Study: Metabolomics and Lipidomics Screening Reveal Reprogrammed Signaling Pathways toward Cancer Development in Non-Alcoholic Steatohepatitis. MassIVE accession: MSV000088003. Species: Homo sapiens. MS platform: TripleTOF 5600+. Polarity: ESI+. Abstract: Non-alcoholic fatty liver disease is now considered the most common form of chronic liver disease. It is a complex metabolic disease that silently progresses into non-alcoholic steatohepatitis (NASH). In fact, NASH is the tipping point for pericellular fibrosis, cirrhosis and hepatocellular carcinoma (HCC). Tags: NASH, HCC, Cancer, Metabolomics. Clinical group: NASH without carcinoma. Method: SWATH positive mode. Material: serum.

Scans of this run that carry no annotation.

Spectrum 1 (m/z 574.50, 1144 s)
         M/Z           RA
    227.2003           29
    341.3075           56
    553.3666           44
    557.3694           28
    559.3752           36
    559.4754           61
    560.4617           26
    561.3052           73
    561.4980           29
    562.3205           85
    563.3422           60
    564.4344           31
    565.3458          100
    566.3586           39
    567.3576           23
    569.3223           46
    571.3414           53
    572.3432           27

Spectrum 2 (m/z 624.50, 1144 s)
         M/Z           RA
    184.0731           26
    341.3044           39
    355.0711           55
    583.3192           30
    603.3328           21
    605.3381           25
    606.3487           22
    607.3643           24
    609.3591           24
    609.4390           26
    610.1863          100
    611.1851           64
    612.1851           46
    615.4379           61
    616.1851           22
    616.4431           23
    617.4536           36
    619.4867           37

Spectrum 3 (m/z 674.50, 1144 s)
         M/Z           RA
    184.0744          100
    227.2004           54
    341.0144           33
    429.0894           48
    637.4124           28
    651.3907           30
    654.4416           67
    655.2747           26
    655.4268           56
    656.4372           27
    659.2822           24
    663.3533           39
    663.4249           24
    664.4661           40
    665.3863           39
    667.5133           25
    670.3796           25
    672.2889           24

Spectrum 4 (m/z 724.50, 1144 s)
         M/Z           RA
    184.0727          100
    227.1995           81
    228.2035           15
    701.5547           25
    702.4951           73
    703.3956           16
    706.3370           15
    706.5437           15
    708.5070           22
    711.2454           23
    715.3602           18
    716.4868           22
    717.5562           30
    718.4541           16
    718.5527           22
    719.3877           54
    720.4021           26
    721.3820           17

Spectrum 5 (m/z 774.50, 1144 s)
         M/Z           RA
    184.0717           51
    185.0764            6
    737.4586            5
    738.4493            3
    758.2178            4
    758.5680          100
    759.5728           47
    760.2162            3
    760.5843           28
    761.5843           11
    762.5862            3
    763.4166            4
    766.5776            5
    767.4506           17
    768.4518            7
    768.5875            3
    769.4767            3
    770.4916            5

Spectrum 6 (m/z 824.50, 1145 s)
         M/Z           RA
    184.0733           55
    800.5421           15
    804.5394           28
    805.5443           30
    806.5606           55
    807.4539           30
    807.5671           26
    808.5887           65
    809.5861           46
    810.5947           95
    811.4850           96
    811.6229           45
    812.4910           55
    813.4755           18
    818.5999           32
    820.5217           84
    821.5407           29
    822.5356          100

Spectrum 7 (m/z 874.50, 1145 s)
         M/Z           RA
    650.5241           12
    736.3751           11
    792.3437           12
    796.5480           16
    851.4938           22
    851.6116           13
    854.5881           13
    855.5084          100
    856.5251           58
    857.5032           19
    858.4838           27
    859.4615           20
    859.5406           13
    859.6571           14
    863.4466           17
    864.5571           17
    869.5634           11
    872.4984           24

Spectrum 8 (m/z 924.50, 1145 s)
         M/Z           RA
    680.3928           46
    748.3337           30
    750.3603           32
    770.3090           47
    796.5212           31
    810.2859           33
    812.2699           36
    868.2560           45
    908.2474           42
    909.5045          100
    910.6013           44
    911.4713           51
    912.4594           46
    915.4166           44
    918.6028           42
    919.5222           40
    922.0034           65
    924.4932           51

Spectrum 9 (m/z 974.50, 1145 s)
         M/Z           RA
    680.3907           74
    694.3557           64
    844.2397           74
    898.2162           72
    900.2066           80
    904.2007           81
    910.2374           88
    951.6370           66
    953.3129           74
    954.5429           74
    955.6334           66
    958.1459           66
    959.6633           99
    960.3870           75
    962.6284          100
    964.5934           79
    965.4424           91
    967.4364           75

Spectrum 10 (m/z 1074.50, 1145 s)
         M/Z           RA
    562.3206           14
    583.2995           27
    798.5397           19
    974.1898           19
   1050.5989           33
   1051.5986           53
   1052.5897           28
   1053.5935           22
   1055.6349           13
   1056.5719           27
   1056.8068           36
   1058.6071           14
   1062.5162           14
   1064.4966           25
   1064.9252           17
   1065.6829           18
   1071.4989          100
   1072.5333           76

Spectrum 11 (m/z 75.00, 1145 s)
         M/Z           RA
     51.0238            3
     53.0019           17
     53.0374            5
     56.0513            5
     59.0503          100
     60.0503            9
     61.0364            8
     63.9976            2
     65.0396            4
     67.0451            2
     69.0435           18
     70.0438            5
     72.0802            4

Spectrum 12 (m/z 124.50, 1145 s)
         M/Z           RA
     56.0511            8
     58.0663           63
     59.0503           42
     59.0719           30
     60.0474            6
     65.0393           22
     72.0813            9
     73.0655           11
     77.0387           10
     91.0550            9
     93.0631            6
    108.0765           10
    109.0101            9
    109.1066            6
    117.0611            6
    118.0884          100
    119.0902           11
    121.0313           10

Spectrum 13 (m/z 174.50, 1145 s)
         M/Z           RA
     73.0644           12
     91.0561           12
    105.0675           15
    117.0583           17
    128.0622           14
    130.0635           13
    132.0817           12
    135.0436           28
    135.0999           12
    149.0240           46
    151.0734           13
    157.1022           11
    158.0984           22
    158.1540          100
    159.1573           14
    162.1097           14
    163.1236           15
    170.0958           14

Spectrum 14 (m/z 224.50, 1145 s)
         M/Z           RA
     79.0544           18
    105.0699           17
    112.8964           18
    140.9999           20
    149.0237          100
    159.0650           35
    165.0616           21
    173.0815           19
    177.0580           24
    177.1288           17
    201.1326           20
    202.1676           17
    204.1413           20
    205.1579           78
    211.1735           21
    217.1120           26
    219.1743           28
    220.1830           41

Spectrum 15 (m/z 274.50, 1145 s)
         M/Z           RA
     57.0686            5
    121.0309            3
    129.0536            8
    149.0221          100
    150.0258           12
    161.0943            3
    177.1175            3
    185.1175           10
    201.0478            6
    205.0853            7
    255.1705            3
    256.2968           12
    259.1846            5
    267.1835            4
    270.2762            4
    270.3148            4
    271.1773            4
    271.2818            3

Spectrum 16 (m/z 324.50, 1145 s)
         M/Z           RA
     58.0647           19
     91.0547           64
    112.8950           19
    114.8912           13
    131.0662           16
    147.0810           46
    163.0751           28
    240.2684          100
    241.2720           16
    279.2351           30
    301.1364           21
    304.3001           44
    305.2465           17
    312.3360           13
    313.2408           33
    317.1133           16
    318.2763           17
    319.2242           24

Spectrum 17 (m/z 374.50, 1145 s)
         M/Z           RA
    147.0831           25
    149.0223           53
    163.0756           84
    199.0741           24
    299.1674           44
    317.2459           21
    319.2634           23
    329.2514           29
    341.0959           24
    347.2584           32
    351.1937           52
    352.2069           23
    353.2050           26
    355.2878          100
    361.3146           27
    369.2204           29
    371.1018           31
    371.3234           22

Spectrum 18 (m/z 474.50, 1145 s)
         M/Z           RA
    227.1982          100
    341.0151           47
    341.2993           35
    401.3024           33
    417.2942           31
    419.3154           37
    429.0863           25
    435.3049           24
    443.3095           20
    445.1164           43
    445.3260           27
    447.3396           27
    448.3425           20
    457.2881           26
    458.2763           19
    459.3103           28
    461.3246           33
    463.3401           34

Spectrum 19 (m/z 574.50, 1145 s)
         M/Z           RA
    227.1991           17
    341.3053           41
    503.2556           21
    554.3544           24
    559.4713           44
    560.4746           19
    561.3171           55
    561.4875           27
    562.3270          100
    563.3326           54
    564.3328           24
    564.4323           21
    565.3447           42
    566.3681           32
    569.3267           27
    570.3305           18
    571.3244           44
    572.3532           29

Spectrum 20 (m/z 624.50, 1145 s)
         M/Z           RA
    184.0751           24
    341.3051           52
    355.0727           56
    583.3270           44
    605.3307           42
    607.3495           24
    609.3577           28
    610.1847          100
    611.1888           55
    612.1827           49
    613.4167           24
    615.4374           64
    616.4385           30
    617.4537           35
    618.4511           24
    619.4796           43
    620.4427           37
    621.3934           33

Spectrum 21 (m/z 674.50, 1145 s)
         M/Z           RA
    184.0726          100
    227.2035           34
    429.0917           47
    443.3462           25
    461.3605           36
    637.4072           28
    652.3724           25
    653.4030           26
    654.4355           49
    655.4202           39
    656.4355           32
    657.4276           29
    659.3751           35
    663.4196           37
    664.4461           40
    665.4233           41
    667.3747           22
    668.3983           22

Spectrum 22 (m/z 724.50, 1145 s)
         M/Z           RA
    184.0728          100
    227.1990           71
    701.5634           31
    702.5013           72
    703.5007           35
    707.3406           14
    708.4931           15
    709.4825           17
    711.5369           18
    712.3373           14
    713.3672           19
    715.4286           13
    717.5452           39
    718.5597           22
    719.3965           59
    719.5182           14
    720.4724           13
    721.5211           13

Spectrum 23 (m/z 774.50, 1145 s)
         M/Z           RA
    184.0731           45
    185.0739            4
    227.1980            3
    737.4507            5
    758.2220            3
    758.5714          100
    759.2194            3
    759.5743           50
    760.5822           33
    761.5874           12
    762.5886            5
    764.4376            3
    766.5672            4
    767.4523           14
    768.4549            7
    768.5887            4
    769.4548            4
    770.5173            3

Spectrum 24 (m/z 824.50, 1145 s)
         M/Z           RA
    184.0733           66
    802.5382           21
    804.5601           30
    806.5530           42
    807.5730           32
    808.5850           80
    809.5883           46
    810.6002          100
    811.4837           86
    811.6266           50
    812.4961           44
    813.4957           25
    814.5469           19
    816.5735           22
    818.5902           28
    820.5250           72
    821.5406           33
    822.5403           86

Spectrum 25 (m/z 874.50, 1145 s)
         M/Z           RA
    562.3362           22
    599.5003           29
    851.4717           37
    852.4576           21
    852.5090           25
    854.5023           38
    855.5038          100
    855.5425           27
    856.5149           80
    857.5156           43
    858.4528           27
    859.4728           57
    860.5347           27
    861.4868           21
    862.5309           25
    864.5222           22
    870.5424           21
    871.5854           22

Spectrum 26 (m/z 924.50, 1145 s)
         M/Z           RA
    470.5742           55
    574.3266           52
    588.5238           51
    618.4367           46
    627.5370           59
    902.4622           60
    904.4835           58
    906.2753          100
    907.4921           66
    908.3857           47
    913.4835           52
    914.4739           84
    918.5786           66
    920.4197           47
    921.0024           63
    921.4645           61
    921.6425           64
    922.5608           82

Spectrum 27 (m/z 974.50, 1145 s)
         M/Z           RA
    692.3716           61
    824.2501           38
    916.1146           33
    950.6245           49
    958.2070           54
    958.5248           41
    958.7448           36
    959.5302           36
    960.2672           45
    962.1589          100
    962.6273           54
    964.1141           41
    964.5825           36
    967.2730           32
    968.6416           34
    970.3966           41
    972.1104           34
    972.9912           32

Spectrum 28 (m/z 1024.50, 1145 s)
         M/Z           RA
    562.3243           63
    752.3181           48
   1001.6248           63
   1004.7876           56
   1006.5248           55
   1007.5804           63
   1009.4673           79
   1010.9877           63
   1012.6273           56
   1013.1711           64
   1013.5242          100
   1013.8005           64
   1014.2457           56
   1016.5596           96
   1016.6361           48
   1017.5226           60
   1020.4838           48
   1021.0754           72

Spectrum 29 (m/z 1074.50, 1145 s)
         M/Z           RA
    602.3224           32
    796.5507           21
    928.2166           19
   1051.6254           30
   1052.5736           20
   1053.6293           30
   1055.7006           20
   1056.5359           24
   1058.6758           26
   1059.0115           16
   1064.6533           16
   1066.2528           32
   1066.7258           28
   1069.2384           16
   1069.7650           16
   1070.5966           36
   1071.5120          100
   1072.5017           78

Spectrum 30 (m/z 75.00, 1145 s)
         M/Z           RA
     51.0216            3
     53.0011           13
     53.0376            4
     55.0529            2
     56.0500            5
     58.0656            4
     59.0487          100
     60.0474            8
     60.0813            6
     61.0359           11
     66.0424            5
     69.0431           15
     70.0642            4

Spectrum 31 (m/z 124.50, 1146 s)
         M/Z           RA
     58.0657           64
     59.0493           61
     59.0725           18
     65.0376           21
     67.0439            8
     70.0646            9
     72.0821           10
     73.0659           18
     77.0393           16
     79.0542            9
     91.0537           11
     93.0619            8
    107.0660           12
    108.0789            9
    118.0869          100
    119.0882           10
    121.0307           17
    122.0955           10

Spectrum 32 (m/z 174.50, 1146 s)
         M/Z           RA
     77.0399           10
     93.0690            9
    102.0902            9
    105.0696            9
    121.0310            9
    123.1168           10
    135.0459           25
    135.1037           11
    149.0223           28
    150.0284           10
    152.1433            9
    158.0972           16
    158.1535          100
    159.1582           13
    161.0933           10
    162.1129           29
    163.0433            9
    170.0933           10

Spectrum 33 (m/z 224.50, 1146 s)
         M/Z           RA
     73.0645           18
    129.0672           23
    135.1182           17
    141.0013           20
    149.0226          100
    159.0668           46
    175.1492           16
    177.0543           25
    177.1241           23
    191.0747           17
    205.1584           77
    207.1681           27
    211.1563           21
    214.0919           15
    217.1061           26
    219.1745           20
    220.1789           24
    221.1637           17

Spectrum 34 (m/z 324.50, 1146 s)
         M/Z           RA
     58.0647           19
     91.0535           66
    112.8944           25
    113.0577           17
    147.0798           64
    163.0751           26
    240.2667          100
    241.2668           21
    279.2331           29
    297.2439           19
    304.3009           49
    305.3055           19
    312.3321           17
    313.2316           35
    314.2484           18
    315.2494           19
    317.1117           21
    319.2238           15

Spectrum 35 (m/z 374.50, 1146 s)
         M/Z           RA
    129.0531           34
    147.0762           33
    149.0227           83
    163.0753           95
    299.1626           33
    305.2462           26
    309.2371           27
    329.2505           26
    333.2781           26
    335.2849           23
    347.2593           36
    351.1927           26
    352.3293           22
    355.0694           35
    355.2793          100
    356.2839           32
    365.1510           30
    371.2264           25

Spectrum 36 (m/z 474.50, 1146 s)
         M/Z           RA
    184.0713           25
    227.2009          100
    341.0193           32
    341.3038           40
    399.2945           22
    401.3066           30
    419.3123           34
    429.0938           26
    435.3090           37
    437.3263           28
    445.1222           44
    452.3259           27
    459.3112           35
    461.3199           37
    463.3387           27
    464.3239           22
    465.3421           58
    466.3464           24

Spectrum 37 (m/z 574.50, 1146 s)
         M/Z           RA
    227.2020           12
    341.3063           34
    503.2582           22
    517.3881           13
    553.3411           12
    555.3589           11
    558.3610           13
    559.4761           27
    561.3078           34
    561.4896           20
    562.3325          100
    563.3304           55
    564.3316           16
    565.3373           45
    569.3259           21
    569.4319           11
    571.3342           25
    572.3500           11

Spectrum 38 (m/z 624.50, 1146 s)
         M/Z           RA
    341.3054           69
    355.0710           47
    356.0683           23
    565.3116           19
    583.3240           43
    584.3330           20
    605.3361           36
    607.3726           21
    608.3719           19
    610.1824          100
    611.1822           71
    611.3288           19
    612.1838           40
    613.1802           24
    613.4160           25
    615.4365           65
    617.4485           30
    619.4779           33

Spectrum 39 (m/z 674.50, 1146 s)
         M/Z           RA
    165.0905           23
    184.0730          100
    227.1999           45
    341.0156           28
    429.0893           34
    443.3521           25
    461.3581           26
    619.3882           28
    652.4033           24
    653.2420           25
    653.4467           26
    654.4299           79
    655.3912           39
    657.3599           27
    660.3775           22
    662.4560           29
    663.4171           38
    672.4501           29

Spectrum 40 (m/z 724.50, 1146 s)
         M/Z           RA
    133.0855           11
    177.1126           12
    184.0723          100
    227.1998           82
    228.2060           14
    528.4877           10
    685.4777           23
    701.5674           10
    702.5021           67
    703.2900            9
    703.5021           25
    703.5616           10
    704.5118           13
    710.3431           11
    716.4669            9
    717.5536           16
    719.4102           23
    720.3853           14

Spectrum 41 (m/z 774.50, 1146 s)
         M/Z           RA
    184.0741           47
    185.0764            3
    737.4468            4
    758.2260            3
    758.5736          100
    759.2330            3
    759.5759           52
    760.2228            3
    760.5859           32
    761.5805           15
    762.5830            4
    763.4403            2
    766.5829            4
    767.4576           15
    768.4621            5
    768.5834            4
    769.4709            3
    770.5063            3

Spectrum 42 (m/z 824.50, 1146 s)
         M/Z           RA
    184.0735           59
    800.5513           16
    804.5256           24
    805.5392           21
    806.5659           44
    807.5867           22
    808.5851           82
    809.6028           36
    810.5910          100
    811.4815           71
    811.6120           57
    812.5094           41
    812.6734           17
    813.4924           28
    818.5951           21
    820.5427           61
    821.5180           29
    822.5478           88

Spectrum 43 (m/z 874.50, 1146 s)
         M/Z           RA
    562.3196           24
    660.4324           25
    780.5521           19
    796.5266           36
    850.6187           48
    851.5013           35
    852.5771           26
    855.4965          100
    856.5236           58
    857.4851           40
    858.4395           27
    859.4659           38
    861.4851           31
    862.4254           24
    862.5148           22
    868.5594           24
    870.6125           26
    871.5096           32

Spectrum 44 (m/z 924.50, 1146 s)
         M/Z           RA
    562.3211          100
    690.3984           54
    694.3727           47
    752.3325           90
    768.3151           52
    796.5244           73
    797.5408           56
    902.5098           80
    903.4825           51
    907.5953           46
    911.5273           93
    913.4265           49
    913.5375           57
    916.5745           60
    920.1153           52
    920.6288           57
    922.0024           73
    922.5989           60

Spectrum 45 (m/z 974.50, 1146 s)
         M/Z           RA
    468.5720           46
    534.3118           42
    546.3441           45
    562.3282          100
    616.4453           50
    692.3878           55
    840.2503           50
    844.2175           44
    920.1924           58
    963.2625           45
    963.4247           59
    963.5275           39
    964.2144           36
    965.7142           35
    966.5665           35
    967.3866           71
    968.4559           47
    972.1331           57

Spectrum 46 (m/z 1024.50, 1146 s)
         M/Z           RA
    112.8975           28
    562.3292          100
    563.3422           35
    677.2838           32
    712.3643           42
    796.5255           37
    974.1611           65
   1001.8928           39
   1006.5414           39
   1008.6852           34
   1013.3732           28
   1013.4856           33
   1015.9808           34
   1016.8962           45
   1018.1260           56
   1019.5701           36
   1020.5698           50
   1021.8314           39

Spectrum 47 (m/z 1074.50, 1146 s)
         M/Z           RA
    562.3343           41
    563.3402           18
    564.3419           27
    770.3903           20
    796.5359           26
    938.2208           25
   1050.5850           30
   1051.5479           20
   1052.6239           20
   1055.4673           27
   1055.7010           20
   1056.6090           20
   1064.7582           20
   1066.6630           34
   1067.5995           34
   1070.5752           27
   1071.5256          100
   1072.5168           76

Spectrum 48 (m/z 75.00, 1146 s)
         M/Z           RA
     51.0229            2
     53.0024           12
     53.0370            4
     56.0516            3
     58.0651            2
     58.8713            4
     59.0499          100
     59.4437            3
     60.0487            6
     60.0828            8
     61.0283            9
     61.0413            3
     63.9966            2
     69.0458           13
     70.0475            6
     70.0632            4
     72.0810            4
     73.0660            5

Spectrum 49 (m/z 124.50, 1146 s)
         M/Z           RA
     58.0641           64
     59.0481           41
     59.0701           21
     62.9274            8
     65.0380           24
     72.0795           11
     73.0638           10
     77.0372            9
     81.0707            7
     93.0344            8
    108.0784           10
    109.0093            8
    114.0884           13
    117.0626            8
    118.0846          100
    119.0859           22
    121.0273           25
    122.0926            8

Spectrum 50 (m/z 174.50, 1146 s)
         M/Z           RA
    102.0910           15
    105.0340           10
    107.0488           15
    117.0671           10
    121.1030           10
    129.0705           11
    133.0652           14
    135.0439           34
    149.0223           55
    149.1214           12
    157.0914           16
    158.1535          100
    159.1578           10
    161.1008           14
    162.1158           19
    163.0420           18
    163.1181           10
    167.0699           12

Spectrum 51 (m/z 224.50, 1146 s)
         M/Z           RA
     73.0635           17
     91.0509           20
     93.0676           16
    121.0258           18
    135.0418           19
    149.0236          100
    158.0277           17
    159.0658           42
    165.0571           24
    177.0506           20
    205.1593           89
    206.1653           23
    207.1641           23
    217.1100           23
    219.1769           39
    220.1844           33
    221.1772           21
    222.1117           17

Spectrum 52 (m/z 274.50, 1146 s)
         M/Z           RA
     57.0704            5
    112.8960            2
    121.0302            4
    129.0559            4
    133.1007            2
    149.0238          100
    150.0278           12
    185.1157            3
    201.0466            2
    203.1422            2
    205.0895            7
    239.1486            2
    255.1781            3
    256.3001            8
    257.3023            2
    259.2007            2
    270.2838            4
    270.3152            3

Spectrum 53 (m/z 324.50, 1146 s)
         M/Z           RA
     58.0642           20
     91.0527           68
    112.8941           23
    119.0849           20
    133.1002           21
    147.0775           61
    163.0728           26
    240.2666          100
    241.2733           21
    297.1772           21
    301.1389           27
    304.2991           76
    305.3036           20
    307.2362           19
    310.2322           19
    311.2216           28
    312.3278           31
    313.2303           28

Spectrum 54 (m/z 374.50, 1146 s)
         M/Z           RA
    149.0217           66
    163.0741           93
    199.0719           26
    221.1541           24
    227.1951           24
    281.2405           22
    299.1604           43
    305.2433           27
    343.2387           26
    347.2598           31
    351.1928           32
    354.2574           27
    355.0822           32
    355.2807          100
    356.2849           33
    361.2790           25
    365.2893           50
    369.2289           22

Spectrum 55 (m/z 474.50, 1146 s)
         M/Z           RA
    184.0754           26
    227.2018          100
    341.0162           59
    341.3036           40
    369.1258           25
    417.2998           29
    419.3179           27
    427.3208           23
    429.0919           28
    443.3200           30
    445.1211           49
    445.3282           38
    452.3267           29
    457.2844           47
    459.3126           39
    463.3424           32
    465.3454           39
    471.3015           27

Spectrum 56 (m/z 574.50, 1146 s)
         M/Z           RA
    341.3028           21
    503.2513           15
    504.2643            7
    550.3809            9
    551.3933            9
    553.4098            8
    555.3808            7
    559.4667           17
    561.3161           20
    561.4844            8
    562.3312          100
    563.3348           39
    564.3303           25
    564.4438            9
    565.3348           29
    566.3356            8
    569.3264           10
    571.3323           21

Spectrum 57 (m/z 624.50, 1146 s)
         M/Z           RA
    184.0735           24
    341.3040           62
    355.0706           53
    356.0743           31
    583.3186           42
    601.3433           21
    605.3369           31
    607.3515           22
    609.3519           24
    610.1846          100
    610.4145           26
    611.1844           56
    612.1776           42
    615.4311           58
    616.4522           25
    617.4620           32
    619.4718           37
    620.4349           20

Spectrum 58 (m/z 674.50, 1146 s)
         M/Z           RA
    165.0924           23
    184.0738          100
    227.2038           34
    355.0681           23
    429.0843           35
    430.0909           21
    461.3595           23
    653.3891           21
    654.4376           45
    655.4434           28
    657.3708           28
    658.4752           28
    659.3863           22
    661.3991           31
    663.4213           31
    664.4633           24
    666.3709           32
    671.2964           21

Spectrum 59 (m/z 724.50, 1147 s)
         M/Z           RA
    184.0746           55
    227.2012           60
    228.2046           11
    562.3285           10
    685.4741           12
    701.5691           22
    702.5012          100
    703.4358           11
    703.5094           42
    704.5075           16
    706.5300           14
    709.4427           22
    714.5146           11
    717.4374           11
    718.5589           12
    719.4051           12
    720.4019           17
    721.4080           10

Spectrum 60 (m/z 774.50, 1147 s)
         M/Z           RA
    184.0728           44
    185.0766            3
    737.4561            5
    758.5736          100
    759.2092            2
    759.5770           47
    760.2146            2
    760.5847           30
    761.5880           14
    762.5897            3
    763.4528            2
    766.5775            3
    767.4552           15
    767.5648            2
    768.4666            5
    768.5988            5
    769.4402            3
    770.4963            3

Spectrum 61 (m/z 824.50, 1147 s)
         M/Z           RA
    184.0721           50
    800.5493           17
    804.5481           22
    805.5434           18
    806.5557           45
    807.4357           17
    808.5779           65
    809.5975           40
    810.5944          100
    811.4773           58
    811.5984           35
    811.6694           15
    812.4990           42
    812.6561           27
    816.5762           19
    820.5178           66
    821.5274           31
    822.5431           83

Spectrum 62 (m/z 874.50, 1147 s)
         M/Z           RA
    544.4982           20
    562.3178           29
    634.4253           19
    796.5138           30
    851.4944           27
    852.4869           42
    853.5529           27
    854.5534           25
    855.5106          100
    856.5772           24
    859.4400           25
    860.4839           27
    861.5234           20
    862.5632           26
    864.5004           20
    866.5453           22
    870.4825           38
    871.3077           26

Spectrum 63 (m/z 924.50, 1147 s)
         M/Z           RA
    562.3238           93
    563.3291           55
    692.3896          100
    694.3847           55
    696.3817           94
    796.5366           48
    822.2963           54
    828.2379           48
    900.5215           75
    902.5228           69
    907.4494           63
    915.5236           89
    916.7300           63
    918.6147           54
    920.5651           63
    921.3279           57
    922.0107           77
    922.5660           48

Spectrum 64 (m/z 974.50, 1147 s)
         M/Z           RA
    562.3254          100
    682.4020           52
    902.1819           45
    904.2064           66
    952.5458           43
    953.5787           49
    954.6299           86
    956.6269           55
    960.5445           65
    961.3438           43
    962.1368           80
    964.1670           56
    964.4504           80
    966.1312           62
    966.4710           43
    967.4732           96
    969.4437           47
    972.1398           50

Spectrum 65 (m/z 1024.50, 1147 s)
         M/Z           RA
    546.3463           37
    547.3557           27
    562.3264          100
    563.3228           66
    962.2056           27
    966.1536           27
   1003.1760           46
   1003.3619           36
   1005.7132           28
   1006.4926           28
   1006.7703           39
   1007.6136           37
   1008.0619           69
   1008.5598           28
   1009.6473           32
   1010.6133           28
   1012.4833           28
   1013.6429           35

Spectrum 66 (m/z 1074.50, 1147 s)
         M/Z           RA
    546.3386           26
    562.3327           78
    695.4010           27
    796.5228           46
   1050.9657           38
   1051.0389           38
   1051.5961           34
   1052.4083           33
   1052.5818           29
   1053.8887           29
   1054.0629           32
   1056.5310           32
   1058.4414           55
   1066.9951           32
   1067.6819           38
   1069.6908           51
   1071.5151           98
   1072.5129          100

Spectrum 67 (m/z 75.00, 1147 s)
         M/Z           RA
     51.0216            6
     53.0002           11
     53.0378            6
     56.0474            3
     57.0715            3
     58.0292            3
     58.0669            3
     59.0491          100
     60.0556            6
     61.0311           14
     65.0345            4
     69.0436           14
     70.0618            9
     72.0783            6

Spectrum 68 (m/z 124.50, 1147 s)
         M/Z           RA
     57.0696            9
     58.0265            8
     58.0643           75
     59.0484           47
     59.0725           15
     61.0388            8
     65.0373           17
     72.0812           12
     73.0619           17
     77.0363           12
     93.0430           15
    109.0079           10
    109.0839           12
    114.0883           10
    118.0853          100
    120.0820            9
    121.0326           18
    122.0958           10

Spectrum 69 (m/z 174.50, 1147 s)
         M/Z           RA
     59.0496           15
     65.0397           14
     73.0656           16
     77.0397           19
    102.0926           14
    107.0493           18
    117.0600           16
    123.1124           19
    135.0461           42
    143.0802           19
    149.0236           32
    151.1124           14
    158.1542          100
    160.1138           14
    162.1120           20
    163.1239           19
    165.0650           18
    170.0962           21

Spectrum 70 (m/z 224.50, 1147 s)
         M/Z           RA
     93.0701           25
    129.0679           23
    133.1009           24
    149.0244          100
    158.0260           27
    159.0665           58
    165.0607           25
    173.0872           25
    175.1527           23
    177.0551           21
    183.1030           20
    202.1116           29
    205.1605           96
    206.1644           25
    217.1092           30
    219.1783           28
    220.1851           36
    222.1120           28

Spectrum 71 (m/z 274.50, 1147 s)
         M/Z           RA
     57.0696            4
    111.0421            2
    121.0291            3
    129.0530            4
    149.0230          100
    150.0275           14
    185.1170            4
    201.0462            3
    205.0854            7
    255.1698            3
    256.2999            9
    259.1916            2
    267.1245            2
    270.2780            4
    270.3159            2

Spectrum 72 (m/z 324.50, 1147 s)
         M/Z           RA
     58.0645           17
     91.0527           61
     98.9816           22
    112.8933           32
    133.0952           16
    147.0782           49
    163.0746           26
    212.2393           15
    240.2665          100
    241.2726           14
    279.2303           18
    281.2489           15
    304.2989           74
    305.3015           17
    312.3401           16
    313.2360           21
    317.1180           19
    319.2213           17

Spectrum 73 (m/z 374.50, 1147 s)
         M/Z           RA
    112.8949           23
    129.0538           30
    147.0789           23
    149.0219          100
    163.0729           96
    199.0694           19
    221.1516           27
    279.2381           21
    299.1589           28
    305.2474           30
    329.2462           19
    331.2670           25
    353.2624           41
    355.0886           44
    355.2812           78
    365.2859           34
    367.2367           33
    372.2087           21

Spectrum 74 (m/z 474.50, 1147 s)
         M/Z           RA
    184.0749           28
    227.2011          100
    341.0151           57
    341.3012           50
    342.0196           25
    401.3080           29
    417.2936           33
    419.3160           34
    435.3026           25
    445.1161           38
    445.3325           40
    452.3170           31
    453.3214           23
    457.2856           39
    459.3100           51
    461.3251           25
    463.3436           44
    465.3487           27
